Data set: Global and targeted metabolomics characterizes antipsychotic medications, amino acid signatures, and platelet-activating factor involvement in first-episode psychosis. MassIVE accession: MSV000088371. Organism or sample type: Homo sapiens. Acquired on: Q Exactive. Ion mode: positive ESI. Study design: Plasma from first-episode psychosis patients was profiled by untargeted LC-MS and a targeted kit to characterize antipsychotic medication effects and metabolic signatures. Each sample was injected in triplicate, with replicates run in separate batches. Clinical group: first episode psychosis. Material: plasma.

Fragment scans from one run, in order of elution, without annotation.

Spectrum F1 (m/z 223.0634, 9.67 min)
51.940 58
57.070 30
61.011 25
62.990 31
67.935 34
79.021 33
91.058 55
185.080 22
200.972 44
221.152 23
223.064 100

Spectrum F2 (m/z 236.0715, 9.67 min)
56.965 100
73.991 6
81.070 7
196.170 6
231.995 24

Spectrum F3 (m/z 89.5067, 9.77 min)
55.935 55
56.965 100
57.935 10
72.937 24
80.880 6

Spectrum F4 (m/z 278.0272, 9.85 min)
56.965 100
73.991 9
74.975 2
231.995 44
236.072 7
250.006 40
255.011 11

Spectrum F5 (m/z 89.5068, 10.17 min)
55.935 47
56.965 100
57.935 24
72.937 32

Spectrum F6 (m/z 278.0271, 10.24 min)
51.023 3
56.965 100
57.070 10
73.991 4
91.924 3
231.995 42
232.997 2
235.169 2
236.071 7
250.006 44
255.011 10
273.021 3

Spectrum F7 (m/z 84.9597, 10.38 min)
53.003 6
56.965 100
58.936 3
65.977 3
71.952 15
77.872 3
84.960 15

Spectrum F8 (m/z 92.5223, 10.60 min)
52.019 49
59.931 100
60.931 6
60.958 27
61.928 14
62.929 27

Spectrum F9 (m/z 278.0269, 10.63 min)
56.965 100
73.991 3
214.056 2
231.995 43
236.071 5
250.006 37
255.011 12
273.022 4

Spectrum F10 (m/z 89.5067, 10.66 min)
55.935 47
56.965 100
57.935 59
72.937 31

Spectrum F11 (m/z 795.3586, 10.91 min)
86.096 19
91.923 28
125.000 7
148.029 5
184.073 29
409.175 100
410.183 5

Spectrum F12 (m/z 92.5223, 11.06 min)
52.019 33
59.931 100
60.958 27
61.928 12
62.929 8

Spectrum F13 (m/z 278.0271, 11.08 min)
51.023 2
56.965 100
73.991 3
231.995 47
236.072 4
249.103 2
250.006 43
251.008 3
255.011 10
273.021 3

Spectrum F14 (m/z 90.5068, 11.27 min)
55.935 9
56.965 100
57.935 50
59.931 9
72.937 15

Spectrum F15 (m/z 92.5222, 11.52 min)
52.019 45
56.947 6
59.931 100
60.958 12
61.928 26
62.929 9
65.026 5

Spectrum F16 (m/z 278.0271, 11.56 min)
56.965 100
73.991 4
101.932 2
135.080 2
179.798 2
213.985 2
231.995 44
233.000 2
236.071 9
250.006 40
251.010 3
255.011 10
273.021 3

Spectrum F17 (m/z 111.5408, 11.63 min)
57.935 100
59.930 43
60.122 4
100.594 5

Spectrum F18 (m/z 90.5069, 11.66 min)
55.935 19
56.965 100
57.935 90
59.931 35
72.937 10

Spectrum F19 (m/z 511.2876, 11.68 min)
76.077 5
98.984 8
102.855 6
104.107 34
184.073 9
205.136 6
289.782 7
302.980 6
449.211 7
511.288 100

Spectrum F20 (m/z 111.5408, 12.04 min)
53.470 4
57.935 100
59.327 4
59.931 51
66.230 5
74.438 4
93.166 5
97.604 5
98.501 5
101.969 6

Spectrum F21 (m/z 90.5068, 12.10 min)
55.935 17
56.965 96
57.935 100
59.931 34
72.938 5

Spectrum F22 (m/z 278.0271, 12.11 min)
56.965 100
73.991 8
231.995 40
236.071 12
250.006 35
255.011 5
273.022 7

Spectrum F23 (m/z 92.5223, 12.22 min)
52.019 38
59.931 100
60.931 4
60.958 6
61.928 23
62.929 4
63.939 4

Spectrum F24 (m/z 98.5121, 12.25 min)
56.965 100
57.935 25
68.903 6
91.924 12

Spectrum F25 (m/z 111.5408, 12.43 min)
57.935 100
59.931 49
73.106 4
74.938 5
90.121 4

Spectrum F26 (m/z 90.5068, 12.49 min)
55.935 5
56.965 100
57.935 98
59.931 25
72.937 7
80.091 4
88.927 5

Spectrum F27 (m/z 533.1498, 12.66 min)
53.033 5
91.925 11
131.134 6
458.722 7
493.906 8
533.149 100

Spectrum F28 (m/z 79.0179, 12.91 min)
51.023 4
53.003 100
55.018 13
56.965 21
59.721 4
63.998 23
65.238 5
69.794 4
79.021 10

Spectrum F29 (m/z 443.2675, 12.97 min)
56.965 100
71.952 4
76.008 2
91.925 10
107.065 2
114.013 2
114.091 2
127.121 3
128.057 2
131.854 2
136.009 2
153.815 2
323.225 4
341.237 30
342.238 4
359.248 15
360.250 2
397.263 3
443.267 36

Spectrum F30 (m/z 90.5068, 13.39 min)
54.039 2
55.935 4
56.965 50
57.935 100
59.931 35
65.039 3
